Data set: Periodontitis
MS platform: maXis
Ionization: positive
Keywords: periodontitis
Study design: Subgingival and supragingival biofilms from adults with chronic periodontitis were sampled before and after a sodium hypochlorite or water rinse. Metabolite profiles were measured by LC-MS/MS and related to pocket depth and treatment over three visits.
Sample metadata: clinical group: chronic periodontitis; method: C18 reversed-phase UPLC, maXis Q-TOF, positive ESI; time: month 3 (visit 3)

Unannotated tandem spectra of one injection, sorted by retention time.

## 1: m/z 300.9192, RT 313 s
strong (>30%): 194.9064 230.9355 256.2602
medium (5-30%): 118.9502 212.9202 232.9514 260.9090 267.9164 270.8918 276.9485

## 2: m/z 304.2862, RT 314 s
strong (>30%): 304.2852
medium (5-30%): 118.0873 213.9131 256.2656 257.2701 264.9062 269.9121 272.9263 280.0589
weak (<5%): 259.7666

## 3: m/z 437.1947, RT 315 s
strong (>30%): 437.1927
medium (5-30%): 303.1226 332.8705 342.8505 360.8636 370.8813 378.8711 389.8593 396.8831 414.8867

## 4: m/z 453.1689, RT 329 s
strong (>30%): 453.1664
weak (<5%): 278.8752 320.8772 330.8569 341.2353 358.9044 395.1411 398.9055 402.0056 432.8700

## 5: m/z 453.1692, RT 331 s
strong (>30%): 453.1682
medium (5-30%): 414.8512
weak (<5%): 341.2274 354.8845 359.2413 366.8571 370.8763 375.8964 381.8555 410.8563

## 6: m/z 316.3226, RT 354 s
strong (>30%): 316.3211
medium (5-30%): 106.0856
weak (<5%): 249.8976 254.9326 267.9207 275.8982 276.9218 278.9113 298.3061 309.9052

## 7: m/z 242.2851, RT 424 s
strong (>30%): 242.2843
medium (5-30%): 130.9989 163.9615 185.9138 193.9426 212.9129 222.9182 226.9464 230.9270 239.9345

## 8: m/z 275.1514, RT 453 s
strong (>30%): 216.9414 234.9512
medium (5-30%): 134.9417 180.9473 198.9304 198.9582 214.9186 235.9547 252.9634 257.9695

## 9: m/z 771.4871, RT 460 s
strong (>30%): 771.4850
weak (<5%): 176.9857 187.1140 453.7566 586.7968 672.6801 685.3715 700.6652 769.2181

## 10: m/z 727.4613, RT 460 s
strong (>30%): 727.4589
weak (<5%): 214.1169 230.1087 463.2504 522.7700 624.4188 629.2633

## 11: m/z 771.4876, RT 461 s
strong (>30%): 771.4858
weak (<5%): 127.0351 195.0029 213.1115 241.1172 243.1206 595.1727 626.8819 672.1963 767.5532

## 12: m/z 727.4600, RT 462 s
strong (>30%): 727.4593
weak (<5%): 271.1512 287.1481 375.1833 641.3411 643.3425 725.8835

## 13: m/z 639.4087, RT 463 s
strong (>30%): 639.4072
weak (<5%): 156.0746 199.0982 464.8593 466.8769 492.8692 537.3115 553.2951 582.7308 618.7178

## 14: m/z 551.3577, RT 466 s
strong (>30%): 551.3567
medium (5-30%): 425.2199
weak (<5%): 156.0721 408.7490 415.2802 442.7259 464.3192 466.2407 469.7773 502.7929

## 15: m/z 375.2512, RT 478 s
strong (>30%): 375.2514
medium (5-30%): 256.9540 290.8951 323.6589 334.9141 338.8744 353.2067 354.8837 355.8900 356.8926

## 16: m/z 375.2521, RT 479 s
strong (>30%): 354.8855 375.2499
medium (5-30%): 272.8817 290.8960 313.8594 315.1812 318.8720 353.1886 355.8870 356.8828

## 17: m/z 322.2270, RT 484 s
strong (>30%): 322.2260
medium (5-30%): 131.0029 217.1314 223.0523 267.1645 285.1718 290.8983 298.9206 299.9020 303.1863

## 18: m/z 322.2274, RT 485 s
strong (>30%): 322.2253
medium (5-30%): 131.0017 226.1454 246.9512 252.9069 267.1671 285.1719 299.9051 300.8904 308.9047

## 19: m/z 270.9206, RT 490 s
strong (>30%): 136.9312 197.9828 214.9174 232.9357 245.1156 250.9380 256.0526 258.8990 260.9110 267.9066

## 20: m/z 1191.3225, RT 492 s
strong (>30%): 270.3146
medium (5-30%): 148.9586 271.3195 922.0132 923.0055 1085.4991
weak (<5%): 272.3214

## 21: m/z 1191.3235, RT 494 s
strong (>30%): 270.3149
medium (5-30%): 269.7169 271.3189 922.0063 923.0121
weak (<5%): 272.3084

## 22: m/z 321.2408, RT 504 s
strong (>30%): 321.2405
medium (5-30%): 179.9988 201.9022 223.9259 252.9110 258.9035 262.9177 269.9191 290.8888 299.9042

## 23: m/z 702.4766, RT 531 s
strong (>30%): 566.5516
medium (5-30%): 184.0740 322.3071 340.3217 414.6693 512.3162 548.5372 564.5303 567.5576 634.4538

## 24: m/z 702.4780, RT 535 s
strong (>30%): 340.3214 566.5455
medium (5-30%): 184.0752 249.1466 322.3086 548.5447 557.7900 567.5432 653.6654 698.9901

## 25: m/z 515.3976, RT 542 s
strong (>30%): 350.2579 350.7599
medium (5-30%): 112.0283 223.0495 231.1422 331.2135 351.2572 351.7634 352.2519 515.3960

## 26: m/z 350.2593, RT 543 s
strong (>30%): 112.0282 131.0013 223.0495 350.2583
medium (5-30%): 121.0305 149.0123 231.1431 295.1935 313.2060 331.2153

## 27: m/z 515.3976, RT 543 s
strong (>30%): 112.0276 350.2565 350.7582
medium (5-30%): 223.0521 231.1440 295.1940 349.2213 351.2596 387.2375 515.3910

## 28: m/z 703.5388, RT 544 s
strong (>30%): 566.5494
medium (5-30%): 313.2799 340.3219 370.9400 538.4003 538.9077 539.4052 548.5415 564.5287 567.5540

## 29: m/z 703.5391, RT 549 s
strong (>30%): 538.4000 538.9011 566.5529 567.5546
medium (5-30%): 373.2516 378.3333 535.8690 539.4001 685.5162 686.5150

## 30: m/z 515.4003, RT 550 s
strong (>30%): 350.2587 350.7600
medium (5-30%): 112.0283 223.0491 231.1434 313.2037 331.2162 351.2599 387.2416 515.3964

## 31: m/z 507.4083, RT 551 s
strong (>30%): 342.2692 342.7712 343.2690 371.2641
medium (5-30%): 207.0724 343.7643 372.2667 373.2538 389.2723 507.4038

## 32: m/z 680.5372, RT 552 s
strong (>30%): 350.2591 353.2680 515.3979
medium (5-30%): 231.1433 350.7599 354.2701 515.8984 516.3997
weak (<5%): 351.2608

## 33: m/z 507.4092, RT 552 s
strong (>30%): 342.2691 342.7716 371.2659
medium (5-30%): 207.0692 313.2014 343.2717 343.7673 373.2576 415.2359 507.4062

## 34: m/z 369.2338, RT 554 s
strong (>30%): 350.2587 350.7597
medium (5-30%): 112.0270 131.0013 223.0491 295.1947 313.2059 331.2160 351.2610
weak (<5%): 359.2660

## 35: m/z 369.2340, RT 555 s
strong (>30%): 350.2589 350.7603
medium (5-30%): 131.0027 223.0489 295.1931 313.2081 331.2143 351.2593
weak (<5%): 112.0279 349.2236

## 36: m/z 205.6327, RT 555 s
strong (>30%): 131.0008 149.0115
medium (5-30%): 98.9718 112.9895 132.0184 150.0153 153.1035 194.1242 194.2096 203.1299

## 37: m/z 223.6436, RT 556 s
strong (>30%): 131.0016 194.1239 203.1302 212.1349
medium (5-30%): 132.0028 138.9647 149.0120 167.0210 185.1195 203.1865

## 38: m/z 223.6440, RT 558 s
strong (>30%): 131.0011 149.0110 203.1290 212.1362
medium (5-30%): 95.0843 98.9748 112.9915 177.1155 185.1183 194.1257

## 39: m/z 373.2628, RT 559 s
strong (>30%): 131.0015 331.2148 350.2570 350.7585
medium (5-30%): 112.0262 149.0160 223.0471 295.1909 313.2072 351.2578

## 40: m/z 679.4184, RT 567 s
strong (>30%): 679.4162
medium (5-30%): 353.2559 401.2310 435.2821 538.9033 677.5063
weak (<5%): 348.2487 537.5054 538.5305 539.5333

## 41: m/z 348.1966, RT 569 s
strong (>30%): 219.1750 348.1946
medium (5-30%): 203.1441 220.1796 304.8952 317.1441 326.0466 330.8798 335.1530 336.1560

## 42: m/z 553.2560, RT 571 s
strong (>30%): 553.2572
medium (5-30%): 376.2779 376.7757 419.1829 551.4039
weak (<5%): 377.2780 420.1999 456.8344 550.5981 551.6324

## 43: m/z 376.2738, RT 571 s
strong (>30%): 149.0122 223.0494 235.0208 321.2104 339.2209 357.2290 357.2952 376.2723
medium (5-30%): 329.8860 340.1945

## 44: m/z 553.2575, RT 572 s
strong (>30%): 553.2581
medium (5-30%): 419.1835
weak (<5%): 135.1214 222.0052 285.1107 405.1656 420.1930 459.7722 538.5214 551.4153

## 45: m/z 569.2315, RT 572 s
strong (>30%): 569.2321
weak (<5%): 462.8005 487.2748 525.2066 567.3464

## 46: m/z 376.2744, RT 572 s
strong (>30%): 295.1989 299.9123 306.9130 339.2204 357.2247 376.2747
medium (5-30%): 231.1438 313.1000 336.8940 374.1997

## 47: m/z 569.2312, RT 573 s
strong (>30%): 569.2300
medium (5-30%): 451.1645
weak (<5%): 268.0668 310.1647 339.2191 453.7872 474.1286 499.2166 525.2022 548.0134

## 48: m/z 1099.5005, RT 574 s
strong (>30%): 569.2321 570.2334
medium (5-30%): 571.2355
weak (<5%): 572.2353

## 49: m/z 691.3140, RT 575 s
strong (>30%): 184.0731 552.5380 691.3090
medium (5-30%): 164.1221 265.7502 317.2019 326.3043 516.8723 553.5406 556.2750

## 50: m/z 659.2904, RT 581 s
strong (>30%): 659.2866
weak (<5%): 308.2550 391.1643 392.1702 522.5191 581.2421

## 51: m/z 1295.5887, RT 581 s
strong (>30%): 659.2867 660.2903
medium (5-30%): 661.2940 1295.5839

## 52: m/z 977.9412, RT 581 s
strong (>30%): 659.2853 660.2878
medium (5-30%): 339.2876 637.3039 661.2899 975.5790 977.9350

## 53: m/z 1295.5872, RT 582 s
strong (>30%): 659.2849 660.2867
medium (5-30%): 655.5161 661.2900 1295.5707
weak (<5%): 639.5452 657.4883 663.2816

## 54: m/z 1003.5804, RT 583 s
strong (>30%): 659.2858 660.2913
medium (5-30%): 367.2852 368.2945 369.2119 661.2733 662.2996 685.4321 686.4404
weak (<5%): 960.5719

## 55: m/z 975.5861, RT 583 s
strong (>30%): 659.2853 660.2900
medium (5-30%): 264.2658 339.2882 340.2838 637.2941 661.2891 957.6846
weak (<5%): 337.1088

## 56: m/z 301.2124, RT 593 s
strong (>30%): 301.2117
medium (5-30%): 240.2408 258.2526 275.2492 276.2654
weak (<5%): 257.2584 259.2592

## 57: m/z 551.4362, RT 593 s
strong (>30%): 295.1938 303.2332 313.2049 331.2157 332.2135 404.3347 413.3443 413.8466 422.3499 551.4301

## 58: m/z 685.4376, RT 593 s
strong (>30%): 685.4352
medium (5-30%): 124.9987 184.0733 381.2744 682.5054
weak (<5%): 362.0277 409.3164 440.2987 580.0887 641.4134

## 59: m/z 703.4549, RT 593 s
strong (>30%): 365.3010 566.5486 659.2883 703.4504
medium (5-30%): 184.0729 339.2848 340.3221 548.5387 567.5527 660.2917

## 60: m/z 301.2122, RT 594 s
strong (>30%): 301.2101
medium (5-30%): 152.1469 258.2513 275.2558 276.2528
